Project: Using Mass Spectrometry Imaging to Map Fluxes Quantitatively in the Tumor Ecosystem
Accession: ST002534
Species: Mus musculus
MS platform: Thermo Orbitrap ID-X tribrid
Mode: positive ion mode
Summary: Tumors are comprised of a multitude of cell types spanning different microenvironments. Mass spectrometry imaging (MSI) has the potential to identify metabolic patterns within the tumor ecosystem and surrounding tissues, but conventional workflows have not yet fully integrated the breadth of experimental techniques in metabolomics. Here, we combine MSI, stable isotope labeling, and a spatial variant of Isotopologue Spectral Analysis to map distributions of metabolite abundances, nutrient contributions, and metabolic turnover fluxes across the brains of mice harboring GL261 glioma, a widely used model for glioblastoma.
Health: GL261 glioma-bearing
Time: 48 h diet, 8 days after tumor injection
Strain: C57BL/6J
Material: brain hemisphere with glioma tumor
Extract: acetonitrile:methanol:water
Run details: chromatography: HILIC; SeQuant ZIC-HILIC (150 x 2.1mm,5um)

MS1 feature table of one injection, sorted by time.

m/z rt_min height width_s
138.091 1.53 2.0e4 9
133.063 1.53 1.5e4 17
90.021 1.53 8.1e3 9
775.611 1.53 5.0e3 25
103.131 1.53 4.4e3 11
743.533 1.53 3.6e3 8
80.024 1.57 6.2e3 50
814.687 1.60 5.2e3 11
121.966 1.63 1.2e4 13
93.045 1.63 1.0e4 13
81.289 1.63 8.4e3 17
105.045 1.66 6.0e4 74
130.159 1.66 3.0e4 17
162.058 1.66 1.5e4 10
145.134 1.66 1.1e4 26
409.372 1.66 9.6e3 19
198.149 1.66 9.0e3 13
734.616 1.66 8.9e3 30
756.590 1.66 7.9e3 19
164.107 1.66 4.1e3 17
136.112 1.69 4.0e4 10
544.340 1.69 4.0e4 17
527.296 1.69 1.8e4 15
106.053 1.69 1.5e4 19
132.056 1.69 1.4e4 10
791.562 1.69 1.2e4 17
411.379 1.69 1.1e4 17
828.692 1.69 1.1e4 19
206.154 1.69 9.7e3 26
465.317 1.69 9.6e3 15
120.081 1.69 8.1e3 13
365.207 1.69 7.8e3 24
290.269 1.69 6.7e3 13
108.068 1.69 6.3e3 35
145.985 1.69 6.2e3 10
570.283 1.69 6.1e3 15
574.316 1.69 4.9e3 11
87.044 1.69 3.7e3 11
138.091 1.72 6.2e4 17
400.342 1.72 6.0e4 15
665.583 1.72 5.8e4 19
525.365 1.72 5.6e4 15
123.053 1.72 4.6e4 8
91.054 1.72 3.2e4 11
466.330 1.72 2.6e4 15
568.340 1.72 2.2e4 21
529.303 1.72 1.8e4 13
547.350 1.72 1.7e4 13
121.966 1.72 1.5e4 13
410.376 1.72 1.5e4 17
691.598 1.72 1.2e4 19
150.091 1.72 1.1e4 15
424.342 1.72 1.1e4 17
530.306 1.72 1.0e4 9
414.389 1.72 9.5e3 17
74.096 1.72 9.4e3 18
759.637 1.72 9.2e3 25
199.180 1.72 8.6e3 26
400.244 1.72 8.5e3 27
536.165 1.72 7.9e3 26
538.418 1.72 7.5e3 15
826.677 1.72 6.7e3 15
406.362 1.72 6.4e3 19
407.365 1.72 6.3e3 13
108.080 1.72 5.7e3 13
530.324 1.72 5.7e3 19
93.034 1.72 5.6e3 63
427.361 1.76 1.4e4 21
483.318 1.76 1.4e4 11
192.138 1.76 8.4e3 9
188.070 1.76 7.5e3 41
222.149 1.76 7.4e3 27
276.144 1.76 7.2e3 22
530.391 1.76 6.2e3 9
526.293 1.79 5.5e4 15
511.390 1.79 5.3e4 11
130.086 1.79 5.0e4 13
502.293 1.79 4.4e4 13
100.076 1.79 4.2e4 15
480.308 1.79 4.1e4 13
527.381 1.79 3.8e4 13
438.298 1.79 3.4e4 11
464.314 1.79 3.2e4 13
398.326 1.79 2.4e4 15
485.334 1.79 1.5e4 9
523.348 1.79 7.8e3 13
74.060 1.79 4.8e3 19
509.383 1.82 7.7e4 11
372.311 1.82 7.7e4 9
507.377 1.82 6.4e4 9
298.274 1.82 6.3e4 11
508.380 1.82 5.9e4 11
454.293 1.82 5.9e4 9
239.139 1.82 5.7e4 36
505.370 1.82 5.0e4 9
510.387 1.82 5.0e4 11
146.980 1.82 5.0e4 59
506.374 1.82 4.6e4 13
430.348 1.82 4.5e4 7
344.280 1.82 4.3e4 7
280.263 1.82 4.0e4 11
512.394 1.82 3.6e4 11
370.295 1.82 3.6e4 6
504.367 1.82 3.6e4 11
457.303 1.82 3.5e4 9
513.397 1.82 3.2e4 11
502.360 1.82 3.1e4 9
212.092 1.82 2.9e4 19
503.363 1.82 2.7e4 11
393.329 1.82 2.4e4 7
382.344 1.82 2.4e4 7
494.324 1.82 2.2e4 7
380.338 1.82 2.2e4 11
119.060 1.82 1.8e4 13
124.052 1.82 1.6e4 18
96.044 1.82 1.6e4 22
384.351 1.82 1.5e4 7
134.081 1.82 1.5e4 15
421.343 1.82 1.4e4 9
378.331 1.82 1.3e4 6
90.091 1.82 1.2e4 9
121.086 1.82 1.1e4 37
133.096 1.82 1.1e4 15
166.086 1.82 1.1e4 17
227.175 1.82 8.0e3 7
124.076 1.82 7.6e3 20
652.570 1.82 7.5e3 22
576.410 1.82 5.4e3 40
112.050 1.82 3.8e3 16
170.118 1.85 5.3e4 7
136.062 1.85 4.3e4 7
125.059 1.85 3.9e4 9
93.045 1.85 3.7e4 7
123.049 1.85 2.8e4 9
152.071 1.85 2.5e4 9
202.180 1.85 2.3e4 28
86.096 1.85 2.0e4 7
153.064 1.85 2.0e4 5
118.086 1.85 1.8e4 24
132.102 1.85 1.8e4 11
132.056 1.85 1.8e4 15
242.284 1.85 1.7e4 7
118.065 1.85 1.4e4 11
659.484 1.85 1.4e4 22
194.082 1.85 1.0e4 16
72.081 1.85 1.0e4 9
138.068 1.85 9.4e3 5
257.149 1.85 9.3e3 9
115.075 1.85 8.3e3 7
128.071 1.85 6.6e3 27
115.069 1.85 6.4e3 26
99.055 1.85 6.2e3 22
110.060 1.85 6.0e3 28
112.076 1.85 5.4e3 15
380.256 1.88 8.0e4 7
657.235 1.88 5.2e4 7
286.201 1.88 2.0e4 9
116.071 1.88 1.9e4 9
83.060 1.88 1.7e4 9
184.095 1.88 1.3e4 11
90.021 1.88 1.1e4 24
116.036 1.88 8.3e3 30
117.032 1.88 7.7e3 41
255.110 1.91 7.1e4 7
260.186 1.91 4.1e4 9
257.117 1.91 2.9e4 7
256.114 1.91 2.7e4 9
264.199 1.91 2.6e4 7
258.120 1.91 2.1e4 7
90.055 1.91 2.0e4 9
254.107 1.91 1.7e4 7
266.206 1.91 1.4e4 7
253.103 1.91 1.4e4 7
265.202 1.91 1.2e4 5
259.123 1.91 7.7e3 7
414.332 1.91 6.5e3 9
106.052 1.94 1.2e4 11
382.272 1.94 5.0e3 7
184.097 1.97 7.6e4 9
90.055 1.97 3.6e4 7
138.091 1.97 2.1e4 7
324.092 1.97 1.6e4 11
246.114 1.97 9.6e3 9
121.966 1.97 8.5e3 11
168.069 1.97 7.1e3 22
311.127 1.97 5.0e3 11
87.044 1.97 4.7e3 11
432.238 1.97 4.3e3 25
113.071 1.97 4.3e3 16
210.134 1.97 4.1e3 18
103.955 1.97 3.9e3 11
320.149 1.97 3.6e3 9
761.563 1.97 2.8e3 22
242.100 2.00 5.5e4 13
81.044 2.00 5.4e4 27
91.028 2.00 4.1e4 24
321.145 2.00 1.3e4 13
221.114 2.00 1.0e4 9
221.116 2.00 9.3e3 13
181.064 2.00 8.7e3 9
151.061 2.00 6.0e3 57
111.055 2.00 5.8e3 9
318.135 2.00 5.3e3 9
775.546 2.00 4.5e3 31
175.108 2.00 4.4e3 14
323.095 2.00 4.0e3 7
214.099 2.00 3.5e3 27
753.633 2.00 3.0e3 22
90.091 2.03 1.1e4 11
132.102 2.03 9.8e3 26
88.112 2.03 9.5e3 13
86.060 2.03 8.4e3 13
199.180 2.03 6.2e3 13
180.102 2.03 3.4e3 23
217.107 2.03 3.2e3 13
246.165 2.06 1.3e4 14
118.086 2.06 7.6e3 13
117.032 2.06 5.4e3 9
258.170 2.06 5.4e3 13
235.164 2.06 4.7e3 16
145.985 2.06 3.3e3 18
126.055 2.06 3.2e3 35
290.269 2.06 2.7e3 25
171.076 2.09 6.2e4 16
136.062 2.09 5.9e4 7
212.092 2.09 5.6e4 39
121.966 2.09 1.3e4 24
171.074 2.09 1.0e4 14
304.212 2.09 1.0e4 16
145.134 2.09 7.7e3 16
172.116 2.09 5.3e3 16
338.341 2.09 4.8e3 22
371.315 2.09 4.6e3 25
239.135 2.09 4.3e3 25
228.196 2.09 4.0e3 31
692.602 2.09 4.0e3 18
815.616 2.09 3.7e3 14
112.039 2.09 3.6e3 14
667.589 2.09 3.2e3 16
104.037 2.12 4.8e4 89
104.071 2.12 3.7e4 22
123.100 2.12 1.1e4 16
250.183 2.12 9.2e3 14
89.060 2.12 8.9e3 27
252.109 2.12 6.2e3 20
123.964 2.12 5.8e3 28
488.358 2.12 4.9e3 29
233.915 2.12 4.9e3 31
193.133 2.12 4.7e3 29
88.075 2.12 4.4e3 9
219.080 2.12 4.1e3 22
132.138 2.12 3.7e3 22
779.574 2.12 3.6e3 33
400.305 2.12 3.1e3 16
277.128 2.12 2.9e3 7
187.096 2.12 2.8e3 12
203.085 2.15 1.7e4 65
249.180 2.15 1.3e4 12
190.107 2.15 1.2e4 22
121.086 2.15 9.9e3 7
302.196 2.15 5.8e3 25
151.096 2.15 5.7e3 14
131.118 2.15 5.6e3 16
110.071 2.15 4.4e3 7
332.185 2.15 4.3e3 31
126.066 2.15 3.6e3 31
796.565 2.15 2.9e3 18
152.057 2.15 2.8e3 26
283.129 2.18 1.4e4 16
205.118 2.18 1.3e4 14
251.187 2.18 1.0e4 12
95.060 2.18 9.5e3 18
86.060 2.18 8.2e3 11
616.461 2.18 5.2e3 29
80.037 2.18 4.4e3 35
165.076 2.18 3.9e3 9
247.169 2.18 3.8e3 14
103.955 2.18 3.7e3 14
120.065 2.18 3.6e3 18
78.009 2.18 3.0e3 25
228.123 2.18 2.9e3 22
104.071 2.21 3.9e4 20
137.065 2.21 8.7e3 11
116.062 2.21 7.1e3 13
90.021 2.21 6.9e3 24
87.044 2.21 6.7e3 16
116.037 2.21 6.4e3 22
118.123 2.21 6.3e3 24
86.096 2.21 5.2e3 12
171.149 2.21 4.5e3 9
138.068 2.21 4.3e3 29
214.253 2.21 4.0e3 16
165.086 2.21 3.4e3 9
106.053 2.24 1.7e4 55
114.055 2.24 7.3e3 13
111.055 2.24 5.4e3 20
400.244 2.24 5.1e3 18
75.010 2.24 4.7e3 11
132.065 2.24 3.7e3 33
318.279 2.24 3.5e3 26
105.040 2.24 3.2e3 19
663.454 2.24 3.0e3 26
105.070 2.24 2.7e3 19
100.076 2.27 8.7e3 27
246.145 2.27 5.8e3 19
403.232 2.27 5.1e3 59
91.054 2.27 3.9e3 9
280.154 2.30 1.2e4 15
190.107 2.30 1.1e4 35
444.332 2.30 5.6e3 61
155.033 2.30 5.1e3 11
278.117 2.30 3.8e3 15
620.437 2.30 3.1e3 18
313.175 2.30 3.0e3 26
79.029 2.30 2.9e3 29
109.076 2.30 2.9e3 29
154.061 2.30 2.9e3 13
125.060 2.30 2.8e3 9
81.044 2.33 4.0e4 15
90.091 2.33 9.6e3 20
163.075 2.33 3.5e3 27
791.562 2.33 3.3e3 24
149.023 2.33 3.3e3 17
159.113 2.33 3.1e3 24
171.113 2.36 6.1e4 47
95.060 2.36 5.2e4 15
127.073 2.36 2.8e4 44
151.061 2.36 1.2e4 13
469.938 2.36 9.4e3 11
244.154 2.36 9.0e3 15
220.145 2.36 6.2e3 20
547.916 2.36 4.1e3 9
105.074 2.36 3.1e3 24
138.091 2.39 1.9e4 29
240.102 2.39 1.2e4 11
326.196 2.39 1.0e4 19
304.300 2.39 6.6e3 31
332.331 2.39 6.3e3 15
116.037 2.39 6.3e3 8
312.130 2.39 5.3e3 10
86.096 2.39 4.9e3 11
140.075 2.39 4.0e3 11
189.039 2.39 3.8e3 13
279.093 2.39 2.7e3 29
103.075 2.43 8.7e3 37
154.086 2.43 2.9e3 17
141.064 2.46 3.0e4 15
236.164 2.46 1.9e4 6
137.058 2.46 1.0e4 6
90.091 2.46 8.7e3 11
326.378 2.46 7.3e3 9
67.026 2.49 3.0e4 13
235.161 2.49 1.4e4 16
273.108 2.49 1.2e4 8
255.145 2.49 9.6e3 26
131.118 2.49 4.9e3 15
279.134 2.49 4.0e3 20
234.157 2.52 3.7e4 16
234.156 2.52 1.2e4 11
74.096 2.52 9.7e3 27
276.125 2.55 8.2e4 16
232.151 2.55 4.0e4 18
130.159 2.55 2.6e4 47
121.086 2.55 1.5e4 39
377.145 2.55 1.4e4 15
173.478 2.58 7.5e4 13
450.055 2.58 3.2e4 18
372.078 2.58 3.0e4 24
155.034 2.58 2.8e4 13
277.127 2.58 2.7e4 11
212.092 2.58 2.3e4 7
793.557 2.58 2.2e4 18
455.072 2.58 2.1e4 18
693.227 2.58 1.8e4 7
486.215 2.58 1.7e4 20
361.139 2.58 1.7e4 16
133.064 2.58 1.7e4 65
278.131 2.58 1.7e4 16
123.100 2.58 1.4e4 31
90.021 2.58 1.2e4 37
83.060 2.58 1.2e4 9
80.045 2.58 1.0e4 11
82.048 2.58 9.2e3 31
483.205 2.58 9.2e3 25
107.060 2.58 8.0e3 38
151.096 2.58 8.0e3 33
244.263 2.58 6.5e3 16
479.192 2.61 7.6e4 20
67.026 2.61 6.3e4 14
484.209 2.61 4.4e4 16
68.280 2.61 3.3e4 18
214.091 2.61 2.4e4 58
132.056 2.61 1.7e4 38
548.203 2.61 1.7e4 11
195.123 2.61 1.4e4 16
346.081 2.61 1.1e4 18
67.276 2.61 9.7e3 18
145.134 2.61 9.1e3 43
171.149 2.61 7.6e3 37
194.085 2.64 3.7e4 64
